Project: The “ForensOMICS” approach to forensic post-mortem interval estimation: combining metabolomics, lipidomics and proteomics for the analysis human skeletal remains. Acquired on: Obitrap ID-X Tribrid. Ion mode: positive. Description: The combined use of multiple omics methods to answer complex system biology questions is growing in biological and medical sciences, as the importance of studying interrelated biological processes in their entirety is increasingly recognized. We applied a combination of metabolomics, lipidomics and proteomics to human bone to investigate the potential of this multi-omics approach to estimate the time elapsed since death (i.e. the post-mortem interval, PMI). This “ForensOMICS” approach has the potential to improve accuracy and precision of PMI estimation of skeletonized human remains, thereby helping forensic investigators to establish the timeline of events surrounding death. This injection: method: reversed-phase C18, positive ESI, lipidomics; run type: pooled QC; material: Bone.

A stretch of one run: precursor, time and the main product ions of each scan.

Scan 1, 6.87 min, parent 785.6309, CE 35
#m/z|INTENSITY
86.0964|77
89.0597|41
124.9999|71
184.0736|999
185.0771|122
494.3941|52
529.3522|52
613.4823|50
727.5746|33

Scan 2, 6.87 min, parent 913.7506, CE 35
#m/z|INTENSITY
95.0854|620
104.1369|460
109.1012|593
141.1361|689
155.0545|639
156.0747|706
223.1184|715
259.1339|812
493.3921|996
825.5945|999

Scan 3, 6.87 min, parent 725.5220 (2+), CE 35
#m/z|INTENSITY
133.0860|999
173.4574|781
173.4666|174
177.1124|759
199.1257|228
221.1386|482
309.1928|139
341.3427|239
385.3690|172
717.5084|157
725.5210|185
872.5422|157
916.5685|216
1213.8838|162

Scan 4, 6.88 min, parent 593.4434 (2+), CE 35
#m/z|INTENSITY
133.0860|999
147.3535|418
147.3636|450
147.3728|212
173.4543|299
173.4634|734
177.1121|261
199.1253|177
221.1389|247
265.1635|173
470.9284|172
515.6700|176
703.6080|194
725.9119|215

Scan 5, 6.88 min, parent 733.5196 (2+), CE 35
#m/z|INTENSITY
133.0860|796
173.4561|999
173.4656|391
177.1124|489
221.1387|389
251.6653|146
313.3108|190
353.2183|124
357.3368|134
528.8817|121
534.8350|165
848.6333|120
888.0362|122
1141.8199|182

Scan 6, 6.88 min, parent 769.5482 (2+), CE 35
#m/z|INTENSITY
133.0860|691
173.4597|999
177.1125|409
199.1251|175
221.1386|339
283.1755|131
333.7785|130
341.3427|238
353.2183|134
399.5730|132
761.0393|177
769.5511|274
1136.6953|122
1256.8878|154

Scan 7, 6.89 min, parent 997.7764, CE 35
#m/z|INTENSITY
109.0254|280
133.0860|999
144.9538|347
164.9384|373
175.8080|519
197.9046|422
227.1423|414
601.5291|512

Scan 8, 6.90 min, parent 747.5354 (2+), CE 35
#m/z|INTENSITY
133.0861|999
173.4548|303
173.4647|270
175.0970|103
177.1124|424
199.1257|122
221.1387|370
243.1513|94
309.1913|99
341.3426|220
385.3693|95
739.0215|155
739.5247|147
747.5391|192

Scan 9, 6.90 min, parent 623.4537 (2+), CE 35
#m/z|INTENSITY
117.0910|155
133.0861|999
173.4562|332
173.4654|118
177.1124|476
199.1255|146
221.1389|215
243.1524|94
309.1921|92
313.3111|146
353.2173|110
397.2446|88
828.5221|85
1009.7434|99

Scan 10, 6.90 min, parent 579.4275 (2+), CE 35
#m/z|INTENSITY
117.0910|114
131.0703|89
133.0861|999
173.4582|421
177.1124|459
199.1257|130
221.1387|343
243.1525|138
283.1759|89
313.3113|112
357.3370|93
450.2757|113
635.3846|121
784.4899|92

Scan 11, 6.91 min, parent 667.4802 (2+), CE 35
#m/z|INTENSITY
133.0860|999
173.4585|672
177.1124|480
199.1256|210
207.6392|95
221.1388|331
313.3093|141
353.2177|135
740.4706|110
872.5436|115
920.6926|92
965.7280|94
1053.7697|153
1096.7996|95

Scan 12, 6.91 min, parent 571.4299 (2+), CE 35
#m/z|INTENSITY
117.0910|155
133.0861|999
134.0895|85
173.4562|387
173.4654|150
177.1124|507
178.1153|94
199.1254|162
221.1384|192
243.1519|99
406.2499|83
428.2620|154
554.4362|145
679.4130|94

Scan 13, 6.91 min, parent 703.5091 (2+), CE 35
#m/z|INTENSITY
133.0860|999
173.4557|539
173.4653|255
177.1125|484
184.0737|437
199.1257|120
221.1390|281
243.1516|108
265.1652|110
309.1915|117
341.3416|107
353.2174|128
696.0024|122
1169.8596|166

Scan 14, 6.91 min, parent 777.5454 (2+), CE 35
#m/z|INTENSITY
133.0860|999
173.4601|827
177.1124|424
199.1259|175
221.1389|232
251.6653|100
265.1649|96
281.3384|76
313.3113|159
357.3374|183
397.2435|77
769.5341|166
1048.6522|82
1092.6786|91

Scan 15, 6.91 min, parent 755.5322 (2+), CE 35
#m/z|INTENSITY
133.0860|938
173.4589|999
175.0968|104
177.1124|577
184.0736|100
199.1258|161
221.1388|464
243.1519|105
265.1653|103
309.1902|108
313.3111|143
357.3372|95
755.5301|183
1272.8967|90

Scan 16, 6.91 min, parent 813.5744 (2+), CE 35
#m/z|INTENSITY
147.3427|233
147.3518|482
147.3624|568
147.3717|225
173.4563|999
173.4656|276
177.1123|889
221.1388|363
309.1922|278
341.3430|246
840.3835|228
1169.8601|215
1301.9382|295
1435.0406|214

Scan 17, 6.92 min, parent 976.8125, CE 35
#m/z|INTENSITY
133.0858|452
185.9115|471
237.2985|467
275.1502|456
277.2186|711
339.2909|533
384.3156|461
465.5124|468
532.6943|503
568.5544|450
615.5010|999
627.4647|547
645.4661|467
929.7752|673

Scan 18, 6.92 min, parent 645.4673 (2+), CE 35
#m/z|INTENSITY
133.0860|823
134.0893|109
159.8749|69
173.4598|999
177.1122|362
218.9642|75
221.1387|118
236.5356|80
262.0580|72
275.8965|80
318.7267|81
486.6518|71
627.1654|82
1269.4054|91

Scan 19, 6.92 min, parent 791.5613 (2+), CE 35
#m/z|INTENSITY
133.0860|999
173.4540|257
173.4634|583
177.1124|522
199.1259|113
221.1386|296
229.6521|112
265.1650|112
309.1916|115
341.3423|135
385.3698|136
783.5522|104
1301.9270|102
1344.9578|104

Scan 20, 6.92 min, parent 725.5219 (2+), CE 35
#m/z|INTENSITY
133.0860|995
134.0896|143
137.6555|157
173.4550|999
173.4646|852
177.1124|648
221.1386|252
223.5952|180
247.8356|190
311.7844|160
331.3255|194
438.1515|189
911.8991|212
963.2606|202

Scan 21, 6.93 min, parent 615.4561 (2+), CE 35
#m/z|INTENSITY
133.0861|613
173.4545|686
173.4639|999
177.1119|157
177.6369|136
181.5571|128
207.1518|151
221.1394|175
228.0153|128
376.5333|175
389.8091|155
478.2150|159
524.7667|158
607.5377|156

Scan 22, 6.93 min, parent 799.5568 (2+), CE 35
#m/z|INTENSITY
133.0861|357
140.8069|81
150.3338|82
151.8519|82
162.8090|73
173.4603|999
177.1126|193
221.1395|102
229.0965|84
309.7320|84
427.8622|85
507.4527|104
923.5284|135
940.1550|93

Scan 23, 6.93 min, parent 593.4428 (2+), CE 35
#m/z|INTENSITY
117.0912|152
133.0861|999
134.0895|154
146.0941|100
173.4553|623
173.4649|475
177.1123|449
178.1156|112
199.6275|119
221.1385|296
265.1655|129
353.2165|99
385.3697|99
741.4687|100

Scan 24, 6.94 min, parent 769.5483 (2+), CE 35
#m/z|INTENSITY
133.0860|999
173.4589|731
177.1123|470
221.1387|469
240.7219|84
243.1519|137
265.1657|116
341.3429|230
385.3698|149
660.4533|112
769.5522|295
1212.8805|114
1213.8788|112
1300.8981|102

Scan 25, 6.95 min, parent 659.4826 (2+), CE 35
#m/z|INTENSITY
133.0860|363
134.0889|63
137.7096|68
149.0753|64
173.4604|999
177.1124|113
187.1049|80
221.1383|73
286.5138|79
337.6238|76
341.0163|70
557.3408|83
675.9250|86
1052.1205|78

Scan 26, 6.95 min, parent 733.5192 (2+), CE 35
#m/z|INTENSITY
133.0860|907
155.0993|162
173.4574|999
177.1123|490
190.4366|105
221.1389|228
243.5682|121
245.0627|126
353.2194|142
357.3375|199
416.5935|123
594.6033|122
615.5162|131
1261.0621|133

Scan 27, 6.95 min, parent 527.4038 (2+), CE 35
#m/z|INTENSITY
102.0677|101
133.0860|655
163.9507|85
173.4593|999
177.1124|303
185.8618|84
189.5348|85
199.1255|93
297.3291|80
374.5169|86
594.2463|86
641.4532|96
727.0967|106
1019.7575|116

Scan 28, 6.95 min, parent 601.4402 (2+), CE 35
#m/z|INTENSITY
117.0913|223
133.0860|999
147.3510|262
147.3601|422
147.3704|189
173.4619|864
175.0965|186
177.1123|577
199.1256|245
221.1389|278
480.8049|173
740.4671|187
828.5297|167
986.2892|169

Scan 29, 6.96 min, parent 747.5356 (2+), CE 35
#m/z|INTENSITY
131.0704|65
133.0860|999
173.4580|582
177.1123|553
184.0735|450
199.1255|70
221.1387|216
243.1516|103
265.1656|71
385.3683|69
441.2712|77
739.5246|83
1037.7897|66
1080.7986|101

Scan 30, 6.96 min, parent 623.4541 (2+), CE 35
#m/z|INTENSITY
117.0911|135
133.0860|999
173.4556|289
173.4651|169
177.1125|448
199.1254|121
221.1386|270
265.1650|85
313.3109|121
357.3380|136
740.4650|95
872.5432|83
1008.7401|110
1053.7678|101

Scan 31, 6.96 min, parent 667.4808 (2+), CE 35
#m/z|INTENSITY
124.0807|86
133.0860|999
147.3520|102
147.3626|105
173.4619|254
177.1124|479
199.1256|182
221.1386|227
283.1754|101
313.3113|175
357.3365|106
659.4670|152
872.5437|99
1052.7626|90

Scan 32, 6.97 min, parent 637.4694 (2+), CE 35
#m/z|INTENSITY
117.0911|132
131.0705|89
133.0860|999
173.4550|494
173.4648|445
177.1123|491
199.1247|96
221.1391|195
322.0034|83
620.4189|87
828.5255|93
941.6395|94
1036.7701|94
1122.9185|89

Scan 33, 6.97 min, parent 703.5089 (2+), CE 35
#m/z|INTENSITY
133.0861|999
147.3550|231
147.3653|119
173.4562|303
173.4654|140
177.1124|466
184.0737|304
199.1257|197
221.1388|407
265.1649|119
341.3425|170
353.2179|126
385.3719|127
686.5128|134

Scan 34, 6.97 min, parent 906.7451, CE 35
#m/z|INTENSITY
97.1013|285
117.0910|376
133.0861|999
178.1157|597
255.2495|479
277.2167|802
341.9734|526
348.9447|463
365.1473|498
512.9661|483
531.8508|507
743.4905|574

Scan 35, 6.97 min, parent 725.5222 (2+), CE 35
#m/z|INTENSITY
133.0860|999
173.4546|277
173.4644|282
177.1124|554
221.1389|252
243.1516|67
283.1754|72
341.3420|120
385.3694|117
717.5079|106
725.5203|84
916.5704|111
960.5937|89
1036.7753|72

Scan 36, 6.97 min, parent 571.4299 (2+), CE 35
#m/z|INTENSITY
133.0861|999
173.4593|719
177.1125|482
221.1387|329
265.1653|139
341.3434|114
353.2182|114
372.2327|129
436.7749|120
554.4345|124
591.3608|150
679.4137|135
723.4432|125
740.4647|138

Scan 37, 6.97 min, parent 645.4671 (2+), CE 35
#m/z|INTENSITY
117.0910|146
133.0860|999
134.0894|145
173.4572|276
177.1124|486
199.1254|118
221.1388|257
221.6409|109
265.1655|89
283.1754|87
313.3107|106
358.3406|92
637.4537|153
965.7184|94

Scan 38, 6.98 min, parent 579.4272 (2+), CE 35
#m/z|INTENSITY
133.0861|999
147.3519|148
147.3617|144
173.4582|374
177.1125|519
199.1261|117
221.1388|333
283.1751|103
313.3102|89
696.4402|97
723.4373|82
828.5175|80
920.6886|97
964.7184|87

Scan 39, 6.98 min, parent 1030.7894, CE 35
#m/z|INTENSITY
115.0476|318
119.8408|304
146.9651|410
174.0006|325
181.8769|366
186.0418|410
479.5067|481
533.1742|494
580.6959|556
658.0638|468
795.1439|505
925.8713|555
953.1470|485
1030.7988|999

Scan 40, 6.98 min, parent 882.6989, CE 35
#m/z|INTENSITY
95.8853|519
125.0955|649
145.9738|768
160.1020|653
264.0330|862
288.9904|718
547.8162|858
573.1321|999

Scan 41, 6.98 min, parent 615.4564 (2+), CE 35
#m/z|INTENSITY
117.0910|174
133.0860|999
173.4551|401
173.4647|347
177.1124|503
199.1255|213
221.1386|393
309.1917|115
341.3426|161
385.3688|133
598.4619|130
767.4660|115
828.5120|103
948.7218|126

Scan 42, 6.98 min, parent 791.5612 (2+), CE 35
#m/z|INTENSITY
133.0861|999
173.4572|705
175.0970|85
177.1123|371
184.0739|105
199.1251|137
221.1387|217
341.3431|109
355.7936|107
385.3686|129
791.5695|167
1004.6255|91
1168.8503|92
1257.9075|89

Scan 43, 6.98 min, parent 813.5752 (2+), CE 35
#m/z|INTENSITY
173.4600|999
177.1125|541
199.1257|103
221.1384|255
283.1761|106
309.1911|130
341.3427|175
353.2184|143
385.3694|186
515.3724|116
531.3699|119
641.5127|155
1213.8668|120
1344.9512|167

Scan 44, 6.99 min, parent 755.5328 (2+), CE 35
#m/z|INTENSITY
133.0860|999
147.3370|83
147.3577|145
173.4570|275
177.1124|458
199.1253|112
221.1387|315
229.6525|84
265.1653|121
313.3107|185
357.3383|106
755.5353|216
1004.6221|88
1229.8654|86

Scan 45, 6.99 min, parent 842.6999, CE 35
#m/z|INTENSITY
89.0598|999
92.0005|376
95.0856|496
109.1012|811
123.0669|404
133.0859|562
283.8848|514
313.2760|581
318.3035|648
354.1584|709
405.8568|701
467.3759|790
487.2963|614
491.3741|959

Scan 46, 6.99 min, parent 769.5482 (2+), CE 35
#m/z|INTENSITY
133.0861|999
173.4612|615
175.0966|68
177.1124|551
199.1256|82
221.1388|302
243.1523|98
309.1915|89
341.3415|115
385.3687|139
761.0323|79
761.5356|105
769.5479|193
1168.8523|69

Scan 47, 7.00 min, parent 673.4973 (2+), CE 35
#m/z|INTENSITY
133.0860|297
173.4583|999
175.8362|94
177.1124|210
420.2317|92
430.6497|95
459.2820|131
460.2855|172
605.3351|104
656.5094|109
708.4157|98
743.2079|101
1300.9315|214
1301.9341|133

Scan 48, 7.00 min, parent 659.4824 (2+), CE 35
#m/z|INTENSITY
133.0860|600
163.6036|101
164.9848|109
173.4568|999
173.4659|209
177.1125|389
221.1390|179
226.9968|105
231.2713|99
275.9897|148
309.1921|122
768.6967|126
1086.8229|148
1269.3955|120

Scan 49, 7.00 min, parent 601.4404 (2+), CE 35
#m/z|INTENSITY
117.0911|165
133.0861|981
134.0894|107
173.4592|999
177.1124|418
221.1389|240
223.9382|90
290.0146|103
290.0324|98
310.0920|106
453.4415|114
484.6057|107
529.3992|115
789.8604|107

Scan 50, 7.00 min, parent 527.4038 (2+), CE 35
#m/z|INTENSITY
124.0810|75
133.0860|455
173.4592|999
177.1124|317
221.1383|199
243.1521|102
327.2008|171
384.2367|205
384.7390|123
421.0281|70
426.7260|72
465.9638|87
518.8901|87
547.3336|70

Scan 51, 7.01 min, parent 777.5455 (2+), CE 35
#m/z|INTENSITY
133.0861|952
147.3436|162
147.3540|383
147.3646|359
173.4598|999
177.1123|492
221.1388|348
313.3118|151
322.2087|141
354.3828|137
357.3383|199
702.0113|170
1184.8380|172
1229.8877|193

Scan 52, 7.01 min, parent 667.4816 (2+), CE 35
#m/z|INTENSITY
133.0861|999
173.4595|583
177.1124|491
199.1252|96
221.1387|269
243.1517|93
309.1917|92
313.3108|96
353.2193|76
357.3380|77
659.4696|103
828.5193|120
1008.7440|84
1097.7892|76

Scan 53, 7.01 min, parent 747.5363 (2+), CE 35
#m/z|INTENSITY
133.0861|999
173.4544|232
173.4641|307
177.1124|480
184.0736|361
221.1389|199
309.1924|81
341.3423|144
353.2187|129
385.3694|111
397.2437|108
1004.6245|87
1256.8892|76
1257.8932|76

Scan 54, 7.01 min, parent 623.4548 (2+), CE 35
#m/z|INTENSITY
117.0910|172
133.0860|999
147.3624|160
155.0991|98
173.4592|346
177.1124|542
199.1255|112
221.1384|182
265.1656|110
313.3106|149
494.8018|91
502.8150|95
784.4931|97
872.5417|110

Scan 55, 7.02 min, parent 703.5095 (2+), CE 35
#m/z|INTENSITY
133.0860|999
134.0893|126
173.4575|853
177.1123|544
184.0736|316
199.1257|171
207.6391|145
221.1387|313
265.1654|141
341.3428|226
353.2189|156
695.4984|143
872.5404|170
1168.8500|184

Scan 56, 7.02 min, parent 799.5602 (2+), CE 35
#m/z|INTENSITY
133.0861|999
173.4574|791
177.1124|628
199.1256|126
221.1385|189
251.6646|109
313.3107|250
341.7781|107
357.3379|115
467.3763|163
468.3784|178
791.0413|124
1225.7452|110
1228.8702|131

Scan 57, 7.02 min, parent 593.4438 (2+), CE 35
#m/z|INTENSITY
133.0860|937
173.4543|669
173.4638|999
177.1123|694
199.1254|179
221.1386|336
428.8755|167
492.9323|155
585.4309|315
626.9129|172
741.4768|193
936.3406|175
1038.5300|165
1060.0996|167

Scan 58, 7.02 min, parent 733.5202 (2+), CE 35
#m/z|INTENSITY
133.0860|999
147.3411|101
147.3510|121
147.3606|167
173.4536|103
173.4630|335
177.1123|543
184.0733|175
199.1256|125
221.1389|256
313.3112|129
357.3370|125
1096.7966|102
1140.8191|95

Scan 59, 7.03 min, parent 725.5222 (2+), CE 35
#m/z|INTENSITY
133.0860|999
173.4535|137
173.4626|560
177.1123|496
199.1254|231
221.1387|359
309.1916|175
341.3431|136
385.3698|115
397.2444|107
717.5090|170
725.5247|117
1124.8257|114
1168.8431|152

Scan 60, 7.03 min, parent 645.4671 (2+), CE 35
#m/z|INTENSITY
117.0911|158
133.0860|999
173.4606|630
177.1124|506
199.1252|102
221.1389|320
221.6405|98
265.1649|132
309.1918|117
313.3107|180
353.2176|111
357.3368|104
460.2883|97
811.4949|106

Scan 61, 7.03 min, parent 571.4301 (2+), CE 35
#m/z|INTENSITY
117.0914|77
133.0860|999
134.0895|68
173.4593|651
175.0971|64
177.1123|318
221.1387|132
413.7023|70
679.4144|88
871.9623|74
878.8090|79
910.7313|64
945.1764|64
1008.3225|63

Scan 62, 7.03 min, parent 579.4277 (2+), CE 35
#m/z|INTENSITY
117.0912|151
133.0861|999
147.3572|209
147.3669|117
173.4583|485
177.1124|544
199.1254|151
221.1386|300
283.1761|121
313.3105|182
353.2191|129
450.2766|204
571.4183|132
635.3864|150

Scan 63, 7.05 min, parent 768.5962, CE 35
#m/z|INTENSITY
87.0441|391
89.0599|551
95.0222|372
99.9559|456
128.8879|562
135.1182|619
183.0517|728
194.1004|718
215.0721|999
227.7967|769
497.3499|871
756.3013|934

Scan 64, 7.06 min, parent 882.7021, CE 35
#m/z|INTENSITY
95.0857|820
109.1014|801
117.8773|455
118.0788|591
118.1118|564
121.9937|457
133.0858|999
145.8979|545
154.8621|599
198.9420|773
266.9289|729
284.0541|811
326.9890|714
526.0803|911

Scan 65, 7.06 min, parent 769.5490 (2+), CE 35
#m/z|INTENSITY
133.0860|999
173.4621|450
177.1124|454
199.1257|94
221.1387|244
229.6514|90
309.1907|67
341.3422|150
353.2173|77
385.3697|74
761.0321|72
761.5358|160
769.5490|203
960.5963|89

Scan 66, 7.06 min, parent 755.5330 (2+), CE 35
#m/z|INTENSITY
133.0860|632
134.0889|84
137.8416|60
144.3879|50
147.4878|53
173.4610|999
177.1123|285
196.3877|75
196.9800|52
197.7346|58
199.6283|70
221.1388|79
231.9607|59
313.3104|93

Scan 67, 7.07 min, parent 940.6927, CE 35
#m/z|INTENSITY
109.1010|76
224.8516|45
277.2163|53
356.1362|48
467.3733|62
477.7775|48
575.5044|97
630.3405|50
643.8132|46
688.2664|50
751.8542|47
824.5758|55
852.6083|78
940.6936|999

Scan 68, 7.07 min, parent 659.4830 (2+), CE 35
#m/z|INTENSITY
117.0910|136
133.0861|999
147.3506|170
147.3602|244
147.3709|137
173.4566|402
177.1124|441
199.1254|193
221.1386|214
265.1663|144
341.3414|194
385.3687|126
784.4901|149
828.5131|167

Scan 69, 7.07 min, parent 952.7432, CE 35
#m/z|INTENSITY
95.0856|100
109.1011|96
151.1121|100
275.2010|77
277.2168|117
291.1961|78
293.2112|75
313.2751|147
467.3750|89
573.4869|111
591.5029|94
670.4717|80
911.4325|88
952.7303|999

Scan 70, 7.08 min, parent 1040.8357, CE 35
#m/z|INTENSITY
113.1265|468
181.9249|727
198.8570|847
209.1601|777
217.1092|743
456.3810|805
614.0293|942
768.3187|999

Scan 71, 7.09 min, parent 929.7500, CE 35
#m/z|INTENSITY
109.1007|486
118.1440|559
133.0859|999
145.1714|571
175.0700|594
182.0451|607
199.9725|763
239.2355|705
295.9832|851
404.3596|747
501.0371|708
565.7830|883
809.2384|791
911.6384|839

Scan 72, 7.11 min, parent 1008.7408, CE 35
#m/z|INTENSITY
107.0856|748
109.1013|815
121.1015|548
133.0862|679
133.1013|547
145.1006|514
182.8184|567
252.3116|568
277.2168|974
309.8166|555
350.0185|519
365.2028|605
493.3899|902
601.5186|999

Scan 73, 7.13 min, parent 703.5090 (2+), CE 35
#m/z|INTENSITY
133.0860|705
173.4559|999
173.4653|429
177.1124|402
184.0735|630
219.2887|111
221.1385|151
229.6517|128
242.8773|107
245.0417|124
272.2823|105
563.5055|131
910.6298|115
1001.1611|133

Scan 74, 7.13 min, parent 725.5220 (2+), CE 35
#m/z|INTENSITY
133.0860|820
147.3446|187
147.3557|456
147.3650|231
147.3747|213
173.4572|999
177.1123|464
208.0668|164
221.1388|300
259.9286|165
395.3967|183
1019.7064|199
1048.1782|201
1342.4329|185

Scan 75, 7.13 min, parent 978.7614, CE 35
#m/z|INTENSITY
109.1012|995
119.0856|646
121.1012|901
149.1325|673
151.1120|765
261.2216|682
277.2164|879
339.2904|999
601.5197|658
611.4687|687
615.4989|822
617.5151|946
647.4924|686
893.7233|842

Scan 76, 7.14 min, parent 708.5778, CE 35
#m/z|INTENSITY
89.0601|69
133.0870|115
170.1190|144
227.2028|173
327.0809|262
383.1450|438
437.3308|68
439.2076|629
452.3401|76
495.2715|999
521.4600|83
551.3343|510
607.3973|713
663.4606|961

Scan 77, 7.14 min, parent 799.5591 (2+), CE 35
#m/z|INTENSITY
133.0860|71
147.3425|50
147.3530|107
147.3623|61
173.4570|201
173.4659|72
184.0736|444
383.3318|43
384.3361|44
545.3453|51
641.5106|53
713.4943|48
755.5779|100
801.5856|999

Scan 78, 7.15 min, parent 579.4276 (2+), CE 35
#m/z|INTENSITY
133.0860|301
173.4563|554
173.4657|186
177.1125|98
247.2429|69
264.2701|60
265.2534|59
282.2796|716
301.2143|720
303.2299|339
518.4660|87
581.3672|152
581.4552|999
581.5394|58

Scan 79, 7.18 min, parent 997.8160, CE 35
#m/z|INTENSITY
105.0700|627
109.1012|999
121.1014|527
133.0860|609
135.1168|512
147.1169|669
241.0068|498
277.2169|719
465.3576|547
491.3701|620
493.3897|563
694.1812|476
926.2500|558
935.9625|504

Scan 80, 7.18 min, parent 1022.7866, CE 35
#m/z|INTENSITY
109.1014|877
131.0856|999
135.1172|779
293.2112|898
491.3735|916
508.8856|796
564.8230|815
599.5051|893
615.4993|907
617.5124|813
732.5908|779
793.6376|893
913.0804|861
1011.5981|856

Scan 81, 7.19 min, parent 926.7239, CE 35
#m/z|INTENSITY
95.0856|97
107.0855|45
109.1013|77
135.1169|58
147.1171|39
312.9311|37
313.2750|51
335.2202|46
467.3748|45
547.4738|58
614.4819|49
628.4641|78
873.6965|75
926.7153|999

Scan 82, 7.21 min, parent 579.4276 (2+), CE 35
#m/z|INTENSITY
133.0859|91
173.4622|282
177.1124|53
254.2480|67
282.2796|372
301.2143|999
303.2301|534
581.3673|121
581.4541|150
581.5094|30
581.5652|55

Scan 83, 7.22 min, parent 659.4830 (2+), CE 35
#m/z|INTENSITY
117.0911|127
133.0860|999
147.3361|66
147.3453|71
147.3559|182
147.3652|90
173.4540|116
173.4635|230
177.1123|384
221.1388|213
309.1921|87
341.3427|103
642.4872|68
896.7092|65

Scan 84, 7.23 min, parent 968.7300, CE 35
#m/z|INTENSITY
109.1013|999
119.0856|574
277.2166|661
351.2169|573
467.3725|634
575.5050|765
613.4838|713
615.4994|875
672.4853|596
687.4833|815
688.4821|961
882.6492|871
914.2086|601
952.7258|742

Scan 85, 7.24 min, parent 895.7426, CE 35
#m/z|INTENSITY
93.0700|784
95.0856|483
109.1014|558
120.1103|458
150.0051|537
154.0348|591
197.1226|595
256.0003|726
258.7397|728
311.9142|680
357.3553|765
587.4695|986
601.5217|999
825.9020|749

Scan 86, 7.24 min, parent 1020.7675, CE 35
#m/z|INTENSITY
121.1018|157
137.1114|145
149.0954|155
193.9962|157
196.8374|137
202.0241|144
243.9415|162
534.6840|163
570.5161|157
610.4459|199
640.8647|178
680.8818|158
690.2354|200
1020.7703|999

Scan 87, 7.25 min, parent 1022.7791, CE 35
#m/z|INTENSITY
125.0960|682
162.8347|832
173.8603|847
241.9958|999

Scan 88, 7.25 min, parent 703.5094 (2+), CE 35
#m/z|INTENSITY
133.0861|999
147.3537|147
147.3638|134
173.4619|372
177.1124|583
184.0735|254
199.1257|169
221.1389|340
309.1916|99
341.3426|222
353.2188|133
385.3686|127
695.4969|128
1048.6467|97

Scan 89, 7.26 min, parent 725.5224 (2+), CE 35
#m/z|INTENSITY
133.0861|999
173.4621|597
177.1123|506
199.1258|125
221.1388|291
265.1651|96
309.1918|136
341.3424|180
385.3690|137
717.0075|181
725.5203|193
828.5155|135
960.5927|97
1124.8234|126

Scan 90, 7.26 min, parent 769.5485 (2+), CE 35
#m/z|INTENSITY
133.0861|999
147.3544|183
147.3652|120
173.4592|486
177.1124|462
184.0740|166
199.1255|142
221.1388|302
309.1926|125
341.3427|161
353.2186|140
385.3702|128
769.5456|191
1169.8495|130

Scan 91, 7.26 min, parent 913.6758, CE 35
#m/z|INTENSITY
168.7913|53
328.6817|59
367.2122|61
484.0966|62
556.3690|62
601.4409|72
673.4656|152
807.5679|78
811.5684|98
825.5831|429
853.6094|70
877.6473|87
895.6598|147
913.6763|999
